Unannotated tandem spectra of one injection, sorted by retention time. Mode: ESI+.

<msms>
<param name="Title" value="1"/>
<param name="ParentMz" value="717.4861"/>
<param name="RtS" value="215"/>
<mzs>715.466 717.489</mzs>
<intensities>24 1000</intensities>
</msms>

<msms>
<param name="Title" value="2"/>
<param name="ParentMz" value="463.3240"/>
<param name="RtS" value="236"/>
<mzs>229.113 461.240 463.326</mzs>
<intensities>39 128 1000</intensities>
</msms>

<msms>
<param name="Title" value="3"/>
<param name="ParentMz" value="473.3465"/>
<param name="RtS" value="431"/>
<mzs>99.047 123.041 161.130 165.054 473.345</mzs>
<intensities>34 48 34 40 1000</intensities>
</msms>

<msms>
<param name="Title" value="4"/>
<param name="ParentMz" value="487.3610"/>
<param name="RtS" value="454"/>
<mzs>80.949 138.908 139.074 181.083 209.078 237.114 254.824 263.047 319.108 320.114 375.171 376.177 377.189 393.178 431.224 487.359</mzs>
<intensities>11 26 16 12 12 18 11 119 155 27 164 56 16 12 16 1000</intensities>
</msms>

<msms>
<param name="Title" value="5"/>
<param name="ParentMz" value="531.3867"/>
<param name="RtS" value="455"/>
<mzs>80.950 123.039 123.080 137.056 195.096 197.079 209.076 239.126 415.194 531.387</mzs>
<intensities>31 55 30 34 34 83 30 58 30 1000</intensities>
</msms>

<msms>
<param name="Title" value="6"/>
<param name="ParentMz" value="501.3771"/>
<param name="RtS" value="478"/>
<mzs>137.058 179.069 195.099 347.255 499.252 501.377</mzs>
<intensities>52 45 36 42 47 1000</intensities>
</msms>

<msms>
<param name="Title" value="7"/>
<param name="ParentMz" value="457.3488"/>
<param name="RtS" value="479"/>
<mzs>121.061 123.042 193.082 198.861 209.077 237.076 237.114 457.350</mzs>
<intensities>59 93 49 50 42 51 44 1000</intensities>
</msms>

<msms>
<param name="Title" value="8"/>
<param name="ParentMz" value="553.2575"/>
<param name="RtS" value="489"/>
<mzs>82.946 123.041 137.059 158.964 179.067 197.078 198.862 209.080 237.107 253.107 262.123 265.102 293.135 323.154 419.176 550.631 551.293 551.635 553.254</mzs>
<intensities>59 139 37 36 113 57 35 41 93 38 38 81 46 38 47 85 41 59 1000</intensities>
</msms>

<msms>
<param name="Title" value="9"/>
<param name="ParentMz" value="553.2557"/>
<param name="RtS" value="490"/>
<mzs>80.947 179.067 181.084 239.089 367.175 550.631 551.281 551.629 553.256</mzs>
<intensities>126 91 117 57 61 70 55 133 1000</intensities>
</msms>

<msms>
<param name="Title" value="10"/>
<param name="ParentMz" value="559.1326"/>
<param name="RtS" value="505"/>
<mzs>123.041 179.066 193.081 195.100 197.077 209.077 211.092 216.922 221.079 224.065 226.947 237.110 251.126 259.129 271.109 283.116 293.138 313.155 334.277 357.065 559.131</mzs>
<intensities>23 15 18 12 21 14 15 16 13 11 15 20 21 11 11 13 14 13 11 12 1000</intensities>
</msms>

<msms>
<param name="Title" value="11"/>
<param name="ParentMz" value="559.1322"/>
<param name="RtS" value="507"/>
<mzs>121.062 123.042 123.081 128.954 137.057 179.064 209.078 214.144 223.090 225.077 251.125 373.094 557.423 559.133</mzs>
<intensities>28 48 29 29 27 30 24 24 25 24 44 28 33 1000</intensities>
</msms>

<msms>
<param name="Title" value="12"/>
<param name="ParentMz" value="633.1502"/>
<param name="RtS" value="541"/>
<mzs>123.042 137.057 165.049 179.068 181.083 193.084 195.099 198.862 209.077 219.102 223.063 223.093 225.057 251.125 256.827 269.135 281.053 300.063 311.146 323.146 355.065 357.071 358.078 531.437 631.311 631.351 631.453 633.150</mzs>
<intensities>33 19 10 9 12 8 9 8 9 10 13 17 13 12 8 8 10 10 13 9 10 27 12 12 12 9 19 1000</intensities>
</msms>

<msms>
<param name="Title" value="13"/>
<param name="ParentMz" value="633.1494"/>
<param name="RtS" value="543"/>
<mzs>80.948 121.065 123.043 132.988 137.060 179.067 184.891 193.085 194.092 197.078 209.077 211.097 223.092 235.096 237.107 242.848 249.107 251.129 293.131 311.144 323.146 329.152 351.180 409.177 501.271 631.331 631.464 633.150</mzs>
<intensities>41 46 64 40 39 50 43 51 41 46 59 47 35 38 39 35 33 51 41 44 50 38 36 34 35 43 51 1000</intensities>
</msms>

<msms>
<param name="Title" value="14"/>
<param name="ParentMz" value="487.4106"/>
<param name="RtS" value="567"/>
<mzs>90.977 123.043 137.058 158.965 179.067 181.083 193.081 195.101 197.078 198.862 207.109 209.079 237.106 267.125 283.111 293.096 313.198 319.152 375.211 431.357 485.395 487.410</mzs>
<intensities>97 166 72 69 62 89 59 80 136 54 50 172 58 57 61 56 74 97 130 56 186 1000</intensities>
</msms>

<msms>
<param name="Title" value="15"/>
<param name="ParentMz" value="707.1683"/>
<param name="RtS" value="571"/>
<mzs>123.041 137.058 153.051 179.068 181.081 197.080 200.953 211.098 223.097 225.067 237.101 251.121 267.996 269.137 271.114 283.112 295.155 307.142 323.147 327.144 339.137 349.160 357.067 367.176 705.358 705.444 705.490 707.169</mzs>
<intensities>18 11 8 10 14 21 11 9 22 9 10 10 10 9 10 12 10 10 11 8 10 14 10 10 9 11 14 1000</intensities>
</msms>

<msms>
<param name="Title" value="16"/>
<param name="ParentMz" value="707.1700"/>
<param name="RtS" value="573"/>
<mzs>123.041 137.057 177.087 193.083 195.099 197.079 209.076 211.093 221.116 223.097 233.112 237.112 238.114 253.108 265.104 277.143 279.152 291.152 293.134 295.152 309.122 309.167 325.161 381.189 449.205 705.485 705.570 707.169</mzs>
<intensities>217 77 73 114 78 92 52 75 55 46 46 112 78 51 62 45 49 46 81 69 45 69 68 55 47 64 55 1000</intensities>
</msms>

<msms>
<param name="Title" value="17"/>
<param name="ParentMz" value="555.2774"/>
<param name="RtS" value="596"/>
<mzs>121.061 123.041 137.057 158.964 177.089 179.067 181.082 193.082 195.099 197.078 209.077 211.092 223.093 235.095 235.132 237.109 251.127 253.106 277.141 283.112 295.152 309.132 309.170 311.148 425.214 552.638 553.286 555.274</mzs>
<intensities>345 1000 328 251 302 316 404 237 350 646 281 279 286 260 463 718 371 394 297 237 572 340 272 384 271 465 419 253</intensities>
</msms>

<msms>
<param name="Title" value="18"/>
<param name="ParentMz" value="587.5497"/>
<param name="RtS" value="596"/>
<mzs>80.949 123.042 137.055 163.078 181.082 183.062 193.083 195.100 196.865 197.078 200.952 209.077 211.093 240.092 251.125 253.110 255.126 256.818 267.120 271.117 283.114 295.115 295.152 323.149 353.153 529.462 585.481 587.550</mzs>
<intensities>42 141 55 30 45 34 49 41 35 92 35 65 39 36 43 30 31 32 33 69 45 37 71 30 35 73 234 1000</intensities>
</msms>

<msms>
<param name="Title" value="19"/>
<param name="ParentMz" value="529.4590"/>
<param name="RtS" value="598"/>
<mzs>123.041 124.045 137.057 158.962 163.074 177.088 179.068 181.086 193.084 195.100 197.077 206.895 208.889 209.079 211.092 223.094 225.074 237.109 251.125 253.105 267.121 281.101 283.117 293.133 295.156 527.247 527.441 529.459</mzs>
<intensities>76 24 39 17 19 18 16 41 24 16 42 17 20 59 21 22 15 36 27 17 24 14 23 19 17 16 129 1000</intensities>
</msms>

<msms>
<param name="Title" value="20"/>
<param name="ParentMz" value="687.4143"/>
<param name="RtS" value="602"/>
<mzs>123.042 137.059 153.050 179.068 181.083 195.097 197.080 208.887 209.077 211.089 235.129 237.112 251.125 256.823 267.118 271.113 295.155 307.152 311.149 323.147 337.159 367.168 369.178 684.557 685.350 685.433 685.572 687.415</mzs>
<intensities>360 141 120 191 222 126 138 107 167 114 108 224 176 120 114 95 147 102 136 150 95 128 116 99 229 845 372 1000</intensities>
</msms>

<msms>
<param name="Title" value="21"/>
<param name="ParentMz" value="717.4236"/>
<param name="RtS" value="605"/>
<mzs>123.042 137.057 153.054 163.075 167.068 177.088 179.068 181.083 193.084 195.100 197.077 209.079 223.093 237.106 253.108 256.823 311.142 497.281 498.274 669.403 670.413 671.412 672.416 702.395 714.625 715.357 715.574 717.421</mzs>
<intensities>223 300 116 109 99 99 120 200 112 156 279 136 157 146 107 97 156 157 94 438 1000 259 91 260 119 135 240 122</intensities>
</msms>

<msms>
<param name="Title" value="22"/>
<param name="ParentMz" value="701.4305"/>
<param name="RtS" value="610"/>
<mzs>123.041 137.057 153.052 193.083 195.099 197.079 206.896 207.097 223.098 237.108 251.089 251.128 253.107 267.120 297.129 311.151 323.144 381.186 383.199 698.480 698.540 698.988 699.332 699.355 699.397 699.494 699.573 701.432</mzs>
<intensities>118 24 30 53 42 52 31 24 30 51 21 22 27 25 22 39 19 20 21 29 23 23 20 27 31 24 43 1000</intensities>
</msms>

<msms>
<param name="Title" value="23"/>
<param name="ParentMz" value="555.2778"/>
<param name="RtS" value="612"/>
<mzs>123.041 137.057 163.072 177.090 179.069 181.083 193.082 195.098 197.081 209.079 221.114 223.094 237.110 251.126 253.106 267.117 293.136 295.117 295.149 311.146 325.166 351.180 367.171 425.215 552.635 553.264 553.302 555.273</mzs>
<intensities>1000 467 240 255 235 639 236 256 317 236 272 331 688 391 219 236 187 214 424 262 176 208 217 183 218 300 320 224</intensities>
</msms>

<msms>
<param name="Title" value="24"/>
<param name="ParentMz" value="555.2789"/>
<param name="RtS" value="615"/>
<mzs>121.061 123.042 137.057 163.073 177.087 179.072 181.083 193.084 195.100 197.077 209.080 221.115 223.094 235.132 237.110 251.127 253.106 267.120 277.144 279.119 293.136 295.152 311.143 367.174 425.210 552.633 553.286 555.283</mzs>
<intensities>294 1000 408 213 274 276 443 317 289 542 365 274 300 199 595 254 266 242 257 210 260 245 316 191 222 240 663 321</intensities>
</msms>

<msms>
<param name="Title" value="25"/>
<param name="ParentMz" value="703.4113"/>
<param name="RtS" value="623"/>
<mzs>123.042 137.058 179.066 179.101 181.083 193.081 195.099 197.076 209.079 223.093 235.130 237.112 253.105 311.149 481.250 483.225 484.229 631.315 645.370 646.373 671.382 672.385 673.389 685.399 686.406 701.420 701.568 703.409</mzs>
<intensities>115 58 39 35 49 33 49 60 44 39 38 78 43 36 32 97 39 33 127 68 1000 434 90 91 55 43 56 346</intensities>
</msms>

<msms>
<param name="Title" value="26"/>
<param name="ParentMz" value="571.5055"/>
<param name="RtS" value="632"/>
<mzs>123.041 124.047 137.058 164.079 177.087 179.068 179.104 181.083 193.084 195.099 208.894 209.080 211.093 223.095 237.109 251.125 253.103 253.140 267.119 295.147 297.129 311.148 367.170 568.562 569.252 569.309 569.480 571.505</mzs>
<intensities>99 32 43 27 25 33 29 44 26 50 24 59 28 30 61 29 39 25 24 33 25 23 24 31 25 41 37 1000</intensities>
</msms>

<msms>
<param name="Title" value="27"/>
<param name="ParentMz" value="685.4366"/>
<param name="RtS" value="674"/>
<mzs>685.436</mzs>
<intensities>1000</intensities>
</msms>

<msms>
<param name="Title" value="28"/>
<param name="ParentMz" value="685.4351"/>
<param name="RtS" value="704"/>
<mzs>103.014 123.041 137.057 158.962 177.089 181.083 193.082 195.099 197.077 205.044 209.079 211.093 216.922 221.113 223.092 226.950 237.108 251.122 253.104 267.119 271.114 295.151 309.132 323.144 339.145 683.361 683.634 685.432</mzs>
<intensities>24 138 42 30 31 56 52 42 25 24 48 31 85 23 25 46 58 42 34 28 28 38 23 23 23 28 62 1000</intensities>
</msms>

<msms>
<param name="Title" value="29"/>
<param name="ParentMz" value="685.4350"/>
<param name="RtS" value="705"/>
<mzs>90.977 123.041 158.963 179.067 181.083 193.083 195.097 203.032 209.077 211.094 216.921 218.919 221.113 226.951 237.107 251.124 253.137 267.118 279.120 283.112 311.146 323.145 325.160 357.150 369.186 683.345 683.622 685.434</mzs>
<intensities>34 89 55 30 70 44 40 28 82 37 113 44 32 120 109 40 27 36 38 41 32 48 32 27 40 53 96 1000</intensities>
</msms>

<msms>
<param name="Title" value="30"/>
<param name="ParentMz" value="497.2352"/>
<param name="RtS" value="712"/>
<mzs>90.977 123.040 137.057 158.964 163.071 177.086 179.068 179.104 181.082 193.082 195.099 197.079 209.078 223.092 226.952 235.130 237.110 251.087 251.123 253.107 265.106 267.123 295.151 307.149 309.170 311.148 495.256 497.233</mzs>
<intensities>572 597 265 1000 217 171 356 169 297 151 290 195 228 184 771 248 478 162 163 306 175 171 257 290 211 151 290 153</intensities>
</msms>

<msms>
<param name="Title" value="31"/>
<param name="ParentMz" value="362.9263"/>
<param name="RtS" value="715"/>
<mzs>90.977 123.042 158.964 175.032 179.065 181.083 191.071 193.083 209.076 226.952 235.131 237.112 247.095 251.126 275.161 291.160 295.088 295.114 305.140 305.176 305.211 307.120 307.156 345.205 361.155 361.195 361.232 361.269</mzs>
<intensities>1000 76 414 50 122 95 54 57 71 232 88 105 49 64 81 50 62 110 76 82 51 50 108 52 77 57 81 101</intensities>
</msms>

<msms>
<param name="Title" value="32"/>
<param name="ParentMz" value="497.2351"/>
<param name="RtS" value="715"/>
<mzs>90.976 121.063 123.042 137.057 139.073 158.964 162.998 163.074 165.087 179.069 181.083 193.085 195.099 197.078 209.077 223.093 226.951 237.109 239.089 251.124 253.103 295.153 307.152 309.128 309.168 323.145 495.233 495.268</mzs>
<intensities>389 144 603 150 140 1000 129 176 135 176 296 216 185 244 275 185 793 518 140 288 248 185 133 172 137 158 151 190</intensities>
</msms>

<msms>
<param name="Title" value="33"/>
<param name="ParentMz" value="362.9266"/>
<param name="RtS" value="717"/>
<mzs>90.977 123.042 137.055 158.962 162.997 163.070 179.067 191.064 193.084 195.064 209.076 219.097 226.952 237.111 251.128 265.103 275.159 277.141 291.119 295.116 305.135 305.208 307.113 307.149 361.150 361.199 361.235 361.271</mzs>
<intensities>1000 184 72 588 85 80 122 74 222 63 77 79 204 170 81 62 68 85 57 142 149 114 98 215 157 94 185 180</intensities>
</msms>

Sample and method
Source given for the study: fish gut microbiome
MS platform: maXis
Sample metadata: material: gut microbiome culture with seaweed; method: maXis LC-MS/MS
Dataset: Seaweed Digestion Cultures
Accession: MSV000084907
